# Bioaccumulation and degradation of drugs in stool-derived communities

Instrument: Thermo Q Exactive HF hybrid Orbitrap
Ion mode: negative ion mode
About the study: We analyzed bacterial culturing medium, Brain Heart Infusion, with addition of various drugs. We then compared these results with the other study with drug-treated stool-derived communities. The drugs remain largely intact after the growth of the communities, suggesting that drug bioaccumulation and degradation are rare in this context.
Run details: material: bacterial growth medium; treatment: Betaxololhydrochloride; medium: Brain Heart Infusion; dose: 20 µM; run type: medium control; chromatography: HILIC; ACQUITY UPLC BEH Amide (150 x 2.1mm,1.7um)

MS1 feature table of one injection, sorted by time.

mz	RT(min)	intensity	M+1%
187.941	0.34	9.0e5	-
299.919	0.34	8.9e5	11
144.923	0.34	6.7e5	-
232.931	0.34	4.0e5	21
362.876	0.34	3.9e5	28
265.851	0.34	3.0e5	-
163.897	0.34	2.8e5	-
218.929	0.34	2.7e5	-
221.903	0.34	2.6e5	-
129.936	0.34	2.5e5	-
150.941	0.34	2.4e5	-
229.937	0.34	2.4e5	-
146.965	0.34	2.1e5	-
140.912	0.34	1.5e5	-
207.931	0.34	1.4e5	-
101.933	0.34	1.3e5	-
119.907	0.34	1.3e5	-
231.033	0.34	3.6e5	-
282.959	0.34	2.7e5	-
180.973	0.34	1.9e5	-
215.033	0.34	1.7e5	-
197.963	0.34	1.6e5	-
277.021	0.34	1.4e5	-
170.870	0.34	1.4e5	-
258.916	0.35	3.6e5	-
257.035	0.35	2.9e5	-
240.911	0.35	2.6e5	-
140.985	0.35	1.7e5	-
203.002	0.36	5.8e5	12
188.986	0.36	2.6e5	-
135.970	0.36	2.6e5	-
326.904	0.36	1.4e5	-
136.909	0.36	1.4e5	-
180.899	0.37	3.1e5	-
220.147	0.37	2.7e5	-
112.963	0.37	2.0e5	-
102.956	0.37	1.3e5	-
180.030	0.38	3.6e5	-
233.155	0.38	2.7e5	22
173.104	0.39	4.7e5	7
239.129	0.39	3.4e5	-
387.115	0.39	4.7e5	-
179.056	0.39	3.7e5	-
695.566	0.39	2.9e5	-
265.148	0.39	2.7e5	-
547.018	0.39	1.3e5	-
403.307	0.40	1.0e6	24
118.050	0.40	5.9e5	-
365.247	0.40	5.7e5	-
104.034	0.40	4.7e5	-
141.045	0.40	3.4e5	-
667.534	0.40	3.0e5	-
470.198	0.40	1.4e5	-
375.276	0.41	1.2e6	22
242.119	0.41	8.7e5	-
194.118	0.41	6.1e5	-
260.060	0.41	3.1e5	-
186.056	0.41	3.0e5	-
196.007	0.41	2.9e5	-
131.045	0.41	2.9e5	-
309.172	0.41	2.0e5	-
128.959	0.41	1.8e5	-
180.066	0.42	1.3e6	-
214.087	0.42	9.2e5	-
121.053	0.42	7.4e5	-
198.150	0.42	7.1e5	-
228.103	0.42	6.9e5	-
94.994	0.42	6.9e5	-
135.044	0.42	6.8e5	-
293.176	0.42	6.4e5	-
166.087	0.42	6.0e5	-
290.119	0.42	5.9e5	-
273.017	0.42	4.4e5	-
206.082	0.42	2.0e5	-
319.039	0.42	1.9e5	-
323.014	0.42	1.8e5	-
253.011	0.42	1.7e5	-
202.051	0.42	1.5e5	-
269.042	0.42	1.3e5	-
235.020	0.42	1.3e5	-
204.066	0.42	1.5e6	-
172.040	0.42	1.5e6	-
123.008	0.42	1.2e6	-
164.035	0.42	1.1e6	-
223.020	0.42	9.3e5	-
181.050	0.42	8.8e5	-
209.004	0.42	8.1e5	-
151.022	0.42	8.1e5	-
184.134	0.42	7.1e5	-
299.161	0.42	7.1e5	-
214.108	0.42	6.8e5	-
241.010	0.42	6.5e5	-
276.124	0.42	6.5e5	-
172.080	0.42	6.4e5	-
121.004	0.42	5.9e5	-
205.029	0.42	4.5e5	-
255.026	0.42	4.4e5	-
214.145	0.42	4.1e5	-
109.029	0.42	3.7e5	-
179.035	0.42	3.4e5	-
178.051	0.42	3.4e5	-
341.208	0.42	3.4e5	-
262.145	0.42	3.3e5	-
237.035	0.42	3.1e5	-
259.001	0.42	2.8e5	-
226.995	0.42	2.8e5	-
305.023	0.42	2.8e5	-
301.012	0.42	2.6e5	-
188.071	0.42	2.6e5	-
315.028	0.42	2.5e5	-
141.016	0.42	2.5e5	-
287.033	0.42	2.5e5	-
283.021	0.42	2.4e5	-
333.018	0.42	2.4e5	-
204.993	0.42	2.2e5	-
193.098	0.42	2.2e5	-
319.002	0.42	2.1e5	-
271.021	0.42	2.0e5	-
337.030	0.42	2.0e5	-
248.961	0.42	1.9e5	-
173.022	0.42	1.9e5	-
321.018	0.42	1.8e5	-
173.093	0.42	1.8e5	-
319.231	0.42	1.7e5	-
224.999	0.42	1.7e5	-
240.124	0.42	1.7e5	-
265.031	0.42	1.6e5	-
265.120	0.42	1.6e5	-
269.006	0.42	1.6e5	-
135.006	0.42	1.5e5	-
365.024	0.42	1.5e5	-
179.082	0.42	1.4e5	-
351.009	0.42	1.4e5	-
363.029	0.42	1.4e5	-
263.015	0.42	1.3e5	-
144.991	0.43	1.4e6	-
186.040	0.43	1.2e6	-
277.184	0.43	1.2e6	14
217.018	0.43	1.1e6	-
146.045	0.43	1.0e6	-
191.019	0.43	9.5e5	-
428.186	0.43	9.4e5	17
226.018	0.43	9.2e5	-
153.022	0.43	9.2e5	-
291.200	0.43	8.9e5	15
215.038	0.43	8.6e5	-
174.056	0.43	8.6e5	-
172.991	0.43	7.7e5	-
176.998	0.43	7.6e5	-
135.970	0.43	7.5e5	-
153.019	0.43	7.2e5	-
235.926	0.43	7.0e5	-
224.935	0.43	6.7e5	-
305.216	0.43	6.1e5	-
201.022	0.43	5.9e5	-
128.996	0.43	5.6e5	-
92.995	0.43	5.6e5	-
249.985	0.43	5.4e5	-
354.240	0.43	4.9e5	-
266.964	0.43	4.4e5	-
230.013	0.43	4.3e5	-
159.924	0.43	4.2e5	-
329.234	0.43	4.1e5	-
230.946	0.43	3.8e5	-
188.002	0.43	3.8e5	-
311.169	0.43	3.7e5	-
299.919	0.43	3.6e5	-
132.029	0.43	3.6e5	-
239.997	0.43	3.4e5	-
207.008	0.43	3.3e5	-
239.015	0.43	3.1e5	-
299.016	0.43	2.8e5	-
212.002	0.43	2.8e5	-
331.023	0.43	2.7e5	-
309.044	0.43	2.7e5	-
179.001	0.43	2.6e5	-
171.066	0.43	2.6e5	-
176.071	0.43	2.6e5	-
219.008	0.43	2.5e5	-
251.015	0.43	2.5e5	-
221.024	0.43	2.3e5	-
349.013	0.43	2.3e5	-
171.007	0.43	2.3e5	-
281.026	0.43	2.2e5	-
317.006	0.43	2.1e5	-
325.185	0.43	2.1e5	-
201.132	0.43	2.1e5	-
289.012	0.43	2.0e5	-
152.996	0.43	1.9e5	-
267.010	0.43	1.9e5	-
297.153	0.43	1.9e5	-
313.032	0.43	1.8e5	-
293.049	0.43	1.8e5	-
257.006	0.43	1.7e5	-
305.006	0.43	1.7e5	-
253.030	0.43	1.7e5	-
293.026	0.43	1.7e5	-
175.002	0.43	1.7e5	-
369.019	0.43	1.6e5	-
247.120	0.43	1.6e5	-
236.999	0.43	1.5e5	-
268.130	0.43	1.5e5	-
142.996	0.43	1.5e5	-
395.035	0.43	1.5e5	-
233.024	0.43	1.5e5	-
139.002	0.43	1.5e5	-
319.022	0.43	1.5e5	-
217.012	0.43	1.5e5	-
381.019	0.43	1.3e5	-
345.038	0.43	1.3e5	-
339.200	0.43	1.3e5	-
183.848	0.44	1.1e6	-
213.070	0.44	1.0e6	-
185.845	0.44	6.9e5	-
102.948	0.44	5.8e5	-
336.859	0.44	5.1e5	-
210.867	0.44	4.7e5	-
96.959	0.44	3.3e5	-
165.019	0.44	3.3e5	-
252.948	0.44	2.9e5	-
189.931	0.44	1.7e5	-
263.083	0.44	1.3e5	-
160.040	0.44	1.3e5	-
214.049	0.44	1.3e5	-
128.948	0.44	9.2e5	-
175.061	0.44	8.0e5	-
189.858	0.44	5.4e5	-
173.926	0.44	3.4e5	-
151.051	0.44	2.8e5	-
256.130	0.44	2.4e5	-
139.006	0.44	1.9e5	-
119.975	0.44	1.7e5	-
214.880	0.44	1.7e5	-
80.964	0.44	1.7e5	-
437.291	0.44	1.6e5	-
268.109	0.44	1.3e5	-
115.920	0.45	1.1e6	-
100.933	0.45	9.5e5	-
187.861	0.45	8.5e5	-
130.943	0.45	7.0e5	-
255.822	0.45	3.8e5	-
257.819	0.45	3.7e5	-
170.870	0.45	2.0e5	-
229.937	0.45	1.7e5	-
277.062	0.45	1.6e5	-
292.107	0.45	1.4e5	-
207.918	0.45	1.3e5	-
404.105	0.45	1.3e5	-
94.994	0.46	1.2e6	-
242.013	0.46	6.6e5	-
164.836	0.46	5.3e5	-
129.019	0.46	3.1e5	-
232.931	0.46	3.0e5	21
225.061	0.46	2.5e5	-
128.959	0.46	2.3e5	-
248.922	0.46	2.1e5	-
119.946	0.46	1.9e5	-
377.086	0.46	1.8e5	-
99.925	0.46	1.6e5	-
129.975	0.46	1.5e5	-
172.867	0.46	1.3e5	-
116.928	0.47	1.1e6	-
180.899	0.47	3.5e5	-
198.150	0.47	3.4e5	-
167.931	0.47	2.9e5	-
193.090	0.47	2.5e5	-
204.028	0.47	1.8e5	-
102.956	0.47	1.6e5	-
217.029	0.47	1.5e5	-
99.044	0.47	1.3e5	-
359.087	0.47	1.3e5	-
231.089	0.47	1.3e6	13
214.087	0.47	1.3e6	-
184.134	0.47	8.3e5	-
222.113	0.47	5.1e5	-
215.033	0.47	4.4e5	-
101.024	0.47	4.1e5	-
256.192	0.47	3.4e5	-
140.985	0.47	3.1e5	-
152.071	0.47	2.6e5	-
210.113	0.47	1.5e5	-
208.098	0.48	1.2e6	-
173.081	0.48	1.1e6	-
172.080	0.48	9.9e5	-
276.124	0.48	9.0e5	-
189.040	0.48	4.8e5	-
194.082	0.48	4.7e5	-
198.059	0.48	2.9e5	-
194.045	0.48	2.2e5	-
274.109	0.48	1.9e5	-
159.102	0.49	1.3e6	9
138.055	0.49	1.0e6	-
313.177	0.49	1.0e6	17
228.160	0.49	9.4e5	-
260.096	0.49	6.5e5	-
112.040	0.49	4.1e5	-
262.109	0.49	3.8e5	-
158.064	0.49	3.2e5	-
170.118	0.49	3.2e5	-
256.098	0.49	3.0e5	-
285.071	0.49	2.9e5	-
258.051	0.49	2.8e5	-
154.050	0.49	2.5e5	-
352.224	0.49	1.3e5	-
268.080	0.49	1.0e6	15
226.108	0.49	8.2e5	12
115.039	0.49	5.4e5	-
248.093	0.49	3.1e5	-
206.064	0.49	2.7e5	-
380.156	0.49	2.6e5	-
325.966	0.49	2.5e5	-
423.176	0.49	2.4e5	-
325.176	0.49	2.2e5	-
186.040	0.49	2.2e5	-
169.050	0.49	2.1e5	-
157.086	0.49	1.9e5	-
233.043	0.49	1.6e5	-
369.167	0.49	1.5e5	-
306.036	0.49	1.4e5	-
335.138	0.49	1.3e5	-
214.145	0.50	1.0e6	-
131.070	0.50	1.0e6	-
401.193	0.50	7.7e5	19
98.024	0.50	4.6e5	-
128.107	0.50	3.5e5	-
182.118	0.50	3.4e5	-
332.135	0.50	2.3e5	-
242.082	0.50	2.3e5	-
500.262	0.50	2.1e5	-
353.101	0.50	2.1e5	-
249.018	0.50	1.8e5	-
266.140	0.50	1.8e5	-
336.068	0.50	1.4e5	-
346.023	0.50	1.3e5	-
239.140	0.51	1.4e6	15
401.230	0.51	9.6e5	18
262.145	0.51	8.3e5	17
190.087	0.51	8.2e5	-
145.086	0.51	6.1e5	-
212.093	0.51	5.9e5	-
341.021	0.51	5.2e5	17
283.076	0.51	5.1e5	-
300.018	0.51	3.9e5	-
112.962	0.51	3.5e5	-
387.177	0.51	3.1e5	-
130.032	0.51	3.1e5	-
168.102	0.51	2.4e5	-
216.088	0.51	2.3e5	-
347.161	0.51	2.1e5	-
327.963	0.51	1.9e5	-
338.209	0.51	1.6e5	-
201.090	0.51	1.6e5	-
435.178	0.51	1.4e5	-
314.086	0.51	1.4e5	-
258.114	0.51	1.3e5	-
162.055	0.51	1.0e6	-
153.022	0.51	4.5e5	-
248.129	0.51	2.6e5	-
239.997	0.51	2.6e5	-
269.060	0.51	2.5e5	-
268.117	0.51	2.4e5	-
435.214	0.51	2.2e5	-
236.105	0.51	2.0e5	-
237.124	0.51	2.0e5	-
341.135	0.51	1.7e5	-
333.146	0.51	1.5e5	-
211.108	0.51	1.5e5	-
172.061	0.52	1.1e6	-
197.045	0.52	6.5e5	-
112.963	0.52	3.1e5	-
387.214	0.52	3.1e5	-
314.122	0.52	3.1e5	-
256.119	0.52	3.1e5	-
113.007	0.52	2.7e5	-
255.135	0.52	1.9e5	-
331.134	0.52	1.7e5	-
170.045	0.52	1.6e5	-
332.208	0.52	1.5e5	-
226.054	0.52	1.3e5	-
343.049	0.53	1.1e6	16
128.948	0.53	9.5e5	-
285.146	0.53	8.8e5	15
255.172	0.53	7.0e5	14
163.039	0.53	6.0e5	-
157.050	0.53	5.9e5	-
113.024	0.53	5.6e5	-
244.098	0.53	5.5e5	-
235.080	0.53	4.7e5	-
139.003	0.53	4.6e5	-
199.058	0.53	4.3e5	-
194.996	0.53	4.2e5	-
391.034	0.53	4.1e5	-
259.192	0.53	4.1e5	-
269.114	0.53	3.0e5	-
209.004	0.53	3.0e5	-
231.160	0.53	2.6e5	-
269.187	0.53	2.6e5	-
181.061	0.53	2.0e5	-
213.994	0.53	2.0e5	-
267.135	0.53	1.9e5	-
